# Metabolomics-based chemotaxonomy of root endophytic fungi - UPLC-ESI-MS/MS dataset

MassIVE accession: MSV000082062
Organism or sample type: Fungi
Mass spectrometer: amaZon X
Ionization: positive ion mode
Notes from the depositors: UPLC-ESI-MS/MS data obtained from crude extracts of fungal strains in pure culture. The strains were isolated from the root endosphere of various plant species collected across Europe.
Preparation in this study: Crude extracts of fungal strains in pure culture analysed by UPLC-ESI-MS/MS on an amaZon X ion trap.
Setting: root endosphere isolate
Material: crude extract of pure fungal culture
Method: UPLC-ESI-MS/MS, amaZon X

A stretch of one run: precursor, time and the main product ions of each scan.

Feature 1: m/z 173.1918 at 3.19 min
130.9470 100
153.0463 48
154.1156 29
155.9903 20
130.0208 16
155.0532 13
139.0465 7
113.0431 6
148.8915 5

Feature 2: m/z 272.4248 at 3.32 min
144.1207 100
172.1562 97
229.0670 87
256.0743 76
253.0668 72
123.1436 58
115.0828 43
255.0688 40
140.0955 40
254.0968 32
244.0823 28
237.0215 26
243.0718 23
217.0341 21
230.8031 16
184.1153 15
235.1736 15
160.1137 14

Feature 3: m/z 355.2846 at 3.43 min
337.0671 100
277.0385 52
247.0834 51
259.0378 45
229.0812 37
295.0837 24
217.0586 23
201.0344 20
175.0689 19
231.1055 15
205.0303 14
338.0812 12
213.1229 11
191.0757 10
278.0355 10
319.0768 10
219.1112 10
189.0780 8

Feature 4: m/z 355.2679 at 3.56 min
337.0187 100
277.0356 50
259.0904 46
247.0591 43
229.0612 34
217.1122 32
295.0643 27
338.0281 27
231.0758 21
339.0886 20
308.2166 20
201.0251 20
336.1246 20
205.0982 18
223.0766 17
307.1774 16
175.1303 16
253.9113 16

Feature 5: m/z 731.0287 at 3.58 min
683.8642 100
686.0530 87
683.1063 83
711.9138 76
712.8704 60
694.0740 58
685.0857 54
654.8940 48
667.8981 48
669.2189 46
711.0903 45
656.5124 42
689.2024 42
690.3346 41
684.0718 39
646.0361 38
695.8665 37
320.1248 37

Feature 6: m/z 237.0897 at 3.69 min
118.0537 100
195.0091 18
219.1111 13
177.0361 7
191.1872 7
217.0825 6
149.9826 6
108.0492 6
209.0373 5
175.0748 3
159.1156 3
176.0519 3
207.0092 3
205.0736 2
201.1410 2
177.8670 2
185.1793 2

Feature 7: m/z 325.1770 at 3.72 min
307.0795 100
191.0467 17
308.1000 14
289.0599 3
305.0303 3
321.9595 3
181.0236 2
306.1523 2

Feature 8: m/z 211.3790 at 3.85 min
193.0098 100
191.0905 96
183.2020 69
109.1501 67
192.0927 48
175.1114 42
155.0844 37
191.8267 33
178.9281 32
152.9613 30
167.9908 24
149.0890 23
139.1157 22
169.1778 17
119.0202 16
181.0220 15
164.9586 14
167.1154 12

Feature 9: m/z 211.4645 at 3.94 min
193.0540 100
191.0285 62
183.1367 46
191.9351 41
167.1085 33
163.0770 32
138.0811 32
169.0927 31
173.1288 29
149.1736 23
165.2122 20
140.0839 18
175.1160 18
194.1776 17
139.1755 17
147.1280 17
100.0493 14
110.9910 12

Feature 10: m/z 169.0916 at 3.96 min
149.0503 100
125.9285 25
139.0163 23
167.0219 16
151.1158 9
164.0208 4
138.0509 4

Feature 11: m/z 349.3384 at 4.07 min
331.1754 100
330.0390 92
151.1281 86
290.1078 68
249.0577 58
314.1693 56
332.1337 56
286.1024 53
316.0218 51
289.0208 51
333.3077 50
150.8997 46
213.1153 43
330.3121 39
318.0845 37
262.0394 36
307.0440 36
301.1467 34

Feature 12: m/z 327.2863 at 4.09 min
309.1110 100
249.0998 85
213.0656 38
231.1035 30
291.1303 19
171.0999 18
310.1099 17
308.1202 13
214.2226 9
173.0511 6
281.9762 5
250.0980 5
296.1068 4
175.0350 4
285.2119 4
311.1500 4
255.1278 4
283.0870 4

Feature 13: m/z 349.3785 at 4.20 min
321.0319 100
331.1664 87
302.0531 68
330.0500 51
289.1353 49
313.0322 48
258.0308 43
247.1223 37
331.9834 36
273.0322 36
322.2140 36
307.0769 25
315.0899 24
285.2720 24
232.9783 24
314.1410 23
330.8705 23
308.1576 23

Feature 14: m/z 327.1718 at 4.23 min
309.0914 100
307.1104 84
310.1302 72
308.0956 70
244.0696 58
185.1876 57
249.1464 56
213.1863 54
291.0681 49
294.6779 27
309.9279 24
279.0503 24
251.9566 24
295.1940 24
241.1476 21
290.1234 21
320.8344 20
235.0351 19

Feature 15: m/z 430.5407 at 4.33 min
412.3176 100
398.2632 37
234.1148 35
413.3785 30
371.0811 27
413.0902 27
394.1622 25
370.2250 23
267.1905 22
415.0983 21
249.1562 20
169.1664 19
414.2845 18
179.0230 18
414.0278 17
207.1024 17
367.1202 16
181.1477 15

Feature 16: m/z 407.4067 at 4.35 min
388.0741 100
389.0770 57
347.1343 43
214.0489 30
201.1276 28
293.1247 27
394.1273 26
370.2416 25
385.4601 25
355.2092 23
358.2665 23
384.6564 22
247.0066 22
349.0913 21
171.0218 21
367.9279 20
381.3046 19
390.2547 19

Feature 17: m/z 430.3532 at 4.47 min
428.2892 100
413.2204 30
412.1275 22
411.1899 13
315.0887 13
410.2292 13
373.1626 8
234.0802 8
398.2306 7
414.3141 7
206.1378 7
412.3081 6
267.0165 5
385.1330 5
262.0076 4
235.1436 4
394.1853 4
395.2116 4

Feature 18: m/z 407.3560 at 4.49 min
389.1412 100
390.0539 74
388.1295 58
246.1467 48
228.2687 33
391.1913 29
248.0097 29
363.1787 28
345.1314 27
323.2328 26
361.1115 25
362.8800 24
370.0302 24
377.1749 21
289.1155 20
346.9840 19
178.2026 18
247.0748 18

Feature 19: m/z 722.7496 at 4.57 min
576.3161 100
414.3330 36
577.3038 36
415.3239 15
396.2367 5
704.3844 4
397.3461 4
578.2640 3
676.8911 2

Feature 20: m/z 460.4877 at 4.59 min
443.1929 100
415.2106 36
442.1919 25
444.2046 24
416.1978 19
441.0910 14
281.1617 13
430.1523 12
425.2097 12
204.9721 9
263.1200 9
337.2430 8
442.6608 8
415.3268 7
360.1215 7
397.2494 6
327.1923 6
424.0719 6

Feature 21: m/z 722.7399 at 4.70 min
576.3589 100
577.3129 41
414.3070 36
415.3510 9
578.2871 5
396.3049 5
720.3566 4
704.3178 3

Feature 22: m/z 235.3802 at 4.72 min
191.0600 100
217.0776 27
215.1117 19
175.1660 8
101.1150 7
216.0617 7
159.0872 6
109.1146 5
161.1140 5
173.1710 5
151.1707 5
163.0435 5
123.1432 4
225.0845 4
117.8656 4
177.1882 3
187.0799 3
203.0045 3

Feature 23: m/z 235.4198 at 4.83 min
215.1156 100
177.1112 44
197.0938 39
217.1502 38
159.1349 34
216.1039 32
105.1175 30
191.0542 29
173.1355 28
175.1122 27
203.0919 26
187.1122 26
157.1099 21
185.1005 20
189.1449 19
123.1232 17
145.1246 15
161.0642 15

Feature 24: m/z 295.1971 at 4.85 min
248.0370 100
275.1379 54
277.1747 46
219.0815 33
215.1784 25
235.0682 23
276.0860 19
233.0332 16
251.0511 16
249.0764 14
202.9674 13
259.0759 11
245.1701 11
247.1746 10
236.9971 9
201.0723 9
217.1397 9
209.0986 9

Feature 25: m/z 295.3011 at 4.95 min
248.1640 100
276.0730 62
277.1902 60
275.1641 58
263.1729 30
235.0533 28
266.1242 26
259.1813 23
221.1124 22
257.0895 21
278.1929 21
248.9899 21
126.0530 19
191.0499 19
246.0258 17
170.9581 16
267.1425 15
238.0841 14

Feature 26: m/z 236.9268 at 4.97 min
118.0498 100
217.1360 52
195.0259 28
189.1122 24
219.1883 22
159.1207 21
191.0735 17
177.0906 13
161.0790 13
199.1304 12
133.1126 12
175.1153 12
218.1318 11
201.1798 11
150.0046 9
147.1730 9
108.0555 9
119.1211 8

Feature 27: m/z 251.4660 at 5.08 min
233.1094 100
215.1078 33
203.1189 18
187.1584 10
173.1992 9
163.1768 8
197.1745 7
171.1060 7
159.1510 6
151.1185 6
109.0917 6
205.0979 5
127.0833 5
125.1181 5
191.0828 4
221.1151 4
232.0743 4
175.0789 3

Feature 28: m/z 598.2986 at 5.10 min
579.1919 100
578.2425 55
561.2210 50
581.1660 46
580.1866 28
562.2247 22
563.2242 15
358.0856 14
560.2402 13
309.0518 9
582.2728 7
311.0637 6
327.0960 6
329.1308 6
310.0592 5
538.3129 4
550.0892 4
532.1062 4

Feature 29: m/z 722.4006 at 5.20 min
704.3854 100
705.3783 45
720.3916 37
576.3751 19
706.3719 12
702.4171 11
574.3383 10
577.3159 8
704.5751 8
414.2903 6
575.3533 6
703.3821 4
396.3970 3
412.3329 3
558.3069 3
578.2844 2

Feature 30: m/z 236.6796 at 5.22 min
217.1207 100
161.1216 91
118.0504 88
159.1075 44
219.1317 41
189.1606 36
191.1593 34
177.0543 30
175.1313 30
218.0538 21
199.1476 20
157.1472 19
133.0832 14
193.0635 13
207.1231 12
195.0282 11
149.9327 10
147.0832 10

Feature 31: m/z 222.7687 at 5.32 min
163.1345 100
203.1325 40
161.1393 24
123.1207 16
205.1356 11
164.1251 10
149.1372 10
133.1393 9
175.1282 7
147.1265 7
107.1093 7
135.1790 6
162.0589 3
119.0819 3
111.1374 3
204.1971 2

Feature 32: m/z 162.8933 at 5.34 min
119.0927 100
105.1743 11

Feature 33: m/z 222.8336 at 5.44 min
163.1658 100
203.1675 47
109.1286 41
123.1315 36
149.1566 24
205.1542 21
161.1613 19
135.1514 13
119.0771 12
164.1159 11
107.0995 8
113.0962 7
132.9978 7
202.1092 6
127.1355 5
175.1445 4
147.1458 4
137.1443 4

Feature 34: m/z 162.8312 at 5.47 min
119.0621 100
105.1416 20
144.0863 18
132.9911 8

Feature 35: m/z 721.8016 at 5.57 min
704.4015 100
574.3311 59
705.3979 43
576.3747 42
702.3721 35
575.3439 25
412.2893 25
703.4067 14
413.3248 10
577.3337 9
414.3174 7
706.4509 4
396.2794 4
394.3301 3
662.3635 3
556.4336 3

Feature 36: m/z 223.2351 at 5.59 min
163.1310 100
203.1633 63
109.1407 47
149.1392 40
205.0999 40
161.1484 28
135.1035 22
164.1834 16
121.1570 15
204.1480 15
175.0944 14
147.0512 9
113.0879 9
119.1217 8
181.0894 8
111.0878 6
185.1781 5
195.0776 5

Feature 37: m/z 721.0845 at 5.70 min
574.3528 100
704.4057 78
576.2987 59
412.2806 50
575.3268 43
702.3781 38
705.3596 25
577.3737 23
703.3616 20
662.3151 17
414.3169 16
413.3008 13
394.3005 11
663.3339 7
705.5140 4
395.3355 4
576.5249 4
556.3341 3

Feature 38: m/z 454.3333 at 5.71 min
436.1485 100
437.1963 55
381.1461 53
426.1826 22
435.2814 22
411.1459 18
314.1089 18
393.1047 17
438.1287 11
394.1725 10
382.1582 10
422.1207 10
227.0696 9
244.9921 9
227.9205 9
412.0654 9
417.2225 9
419.2803 8

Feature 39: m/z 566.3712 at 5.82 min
548.2078 100
530.2030 69
310.0823 63
549.2336 36
531.2006 24
550.2164 11
294.0929 11
311.0968 9
547.1786 8
292.0245 6
532.2599 5
529.7349 4
313.1302 4
518.2163 4
548.5410 4
312.0216 3
261.0677 3
529.2424 3

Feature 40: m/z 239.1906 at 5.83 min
221.1673 100
163.1461 98
203.1759 50
161.2007 20
115.1457 19
143.1005 19
147.0971 13
133.1370 9
118.0507 7
175.0922 6
191.1471 6
111.1509 5
119.0667 5
137.1662 4
222.2115 4
121.1119 3
125.1416 3
219.0838 3

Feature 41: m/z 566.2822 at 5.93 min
548.2489 100
310.0777 92
311.0608 34
529.1614 31
530.2444 30
547.2527 30
292.0891 29
549.2230 29
293.0434 13
531.0969 13
313.0009 12
518.2018 12
294.0717 12
260.0228 9
250.0347 8
297.1049 6
263.0903 5
308.9727 5

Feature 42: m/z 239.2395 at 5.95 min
221.1570 100
163.1830 89
193.1564 57
203.1633 42
161.1574 18
219.1269 15
115.1435 13
133.1494 9
143.1496 8
147.1313 8
175.1212 8
194.1162 7
191.1524 6
113.1327 6
118.1028 4
201.1326 4
125.1470 4
137.1727 3

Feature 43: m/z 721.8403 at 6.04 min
576.3224 100
574.3234 63
414.3573 40
412.3206 37
577.3242 32
575.3361 29
413.3572 10
396.4028 8
415.3463 7
578.3759 6
704.4329 6
394.3051 5
381.3013 4
380.3608 4
398.2570 3
366.3053 2
716.4282 2

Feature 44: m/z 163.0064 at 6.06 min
119.1362 100
105.1132 23
120.1114 18
144.9350 6
145.0869 5
107.1416 3
142.9545 2

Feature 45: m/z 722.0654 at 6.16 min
576.3398 100
414.3243 35
577.3263 34
720.3994 31
574.3552 19
578.3289 11
575.3649 10
396.3162 10
412.2955 9
398.3255 9
704.3996 7
415.2681 7
413.2615 4
416.2989 4
705.3837 4
380.2765 4
397.3441 3
394.2450 3

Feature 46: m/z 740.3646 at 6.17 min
720.4140 100
721.3808 38
738.3705 37
594.3690 16
592.3383 14
430.3304 11
722.3961 10
593.3564 9
382.2722 6
432.3208 6
414.3230 5
595.3335 5
369.2987 4
706.3521 4
431.3409 4
368.2461 4
384.3901 3
396.2538 3

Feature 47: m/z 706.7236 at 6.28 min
560.3484 100
561.3436 40
398.3310 34
704.3820 12
399.3678 9
562.4317 7
380.3336 6
381.2932 2
558.3547 2

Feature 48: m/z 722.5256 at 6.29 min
576.3243 100
704.3693 63
720.3724 61
414.3627 48
577.3211 34
705.3958 33
578.3315 30
378.3302 22
398.3094 21
412.2638 20
574.3283 15
396.2772 13
415.3792 12
575.3539 12
702.3706 9
706.4398 9
379.3515 8
416.3121 8

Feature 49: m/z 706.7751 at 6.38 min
560.3557 100
561.3381 38
398.3714 32
399.3271 10
704.3613 6
380.3773 4
562.2801 4
381.3969 2

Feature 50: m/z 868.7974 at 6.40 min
706.4365 100
722.4188 89
398.3479 62
707.3979 40
723.3810 38
399.3621 19
866.4718 11
708.4092 9
560.3920 7
724.4812 7
380.3778 6
561.3760 4
396.4378 3
400.3365 2

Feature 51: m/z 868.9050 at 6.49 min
706.4389 100
722.4133 91
398.3302 68
707.4105 52
723.4266 32
399.3516 18
724.3829 10
708.4183 10
380.3483 9
560.2787 5
560.5192 2
561.3785 2
366.3073 2
381.3689 2

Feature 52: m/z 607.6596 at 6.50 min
589.2891 100
590.2747 29
476.2694 10
591.3120 5
477.2367 4
393.2520 4
563.3876 3
571.2968 3
579.2852 3
545.2567 2

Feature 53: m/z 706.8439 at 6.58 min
560.3627 100
561.3541 42
398.3401 28
399.3299 12
562.3502 6
380.3500 3

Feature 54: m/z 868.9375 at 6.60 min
706.4290 100
722.4117 93
723.4024 46
398.3234 43
707.3972 31
399.3642 10
724.4692 9
708.3658 7
866.5167 4
561.4615 4
560.3025 4
380.2541 3
821.2124 3
764.4226 2

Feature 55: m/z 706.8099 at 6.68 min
560.3557 100
561.3668 39
398.3291 27
399.3366 7
562.3170 6
380.3471 6

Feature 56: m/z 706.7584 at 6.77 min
560.3547 100
561.3226 38
398.3098 32
704.4145 15
399.2978 10
562.3474 7
380.3644 4
426.4043 2
366.3094 2
558.2672 2

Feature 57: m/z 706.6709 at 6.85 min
560.3617 100
561.3459 36
398.3511 35
704.3831 26
399.3518 8
380.3089 6
562.3142 6
558.3990 5
396.3385 3
559.3624 3

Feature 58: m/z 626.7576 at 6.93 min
608.3339 100
609.3094 42
494.2964 39
589.3059 28
383.2828 25
381.1961 22
590.3029 17
607.2903 15
512.3901 15
513.3195 13
298.1542 13
495.2965 11
400.2211 11
382.2247 10
610.3751 9
399.2701 9
411.2667 8
449.2902 8

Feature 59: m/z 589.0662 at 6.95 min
322.1441 100
393.2031 53
209.1166 21
381.2313 17
323.1663 13
268.1357 12
181.1592 11
511.0020 9
394.1847 9
541.0092 9
294.1065 8
508.9919 6
526.9865 5
476.2888 5
569.0554 4
541.9883 4
382.2267 4
537.0066 3

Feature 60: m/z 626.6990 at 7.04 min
608.3605 100
494.3156 49
609.3557 39
383.3051 23
381.2078 22
298.1701 21
512.2782 19
513.3712 17
382.2555 12
590.3507 12
484.2711 11
495.2445 10
400.2065 10
399.2899 9
589.2601 8
311.1613 8
216.1415 8
467.2939 7
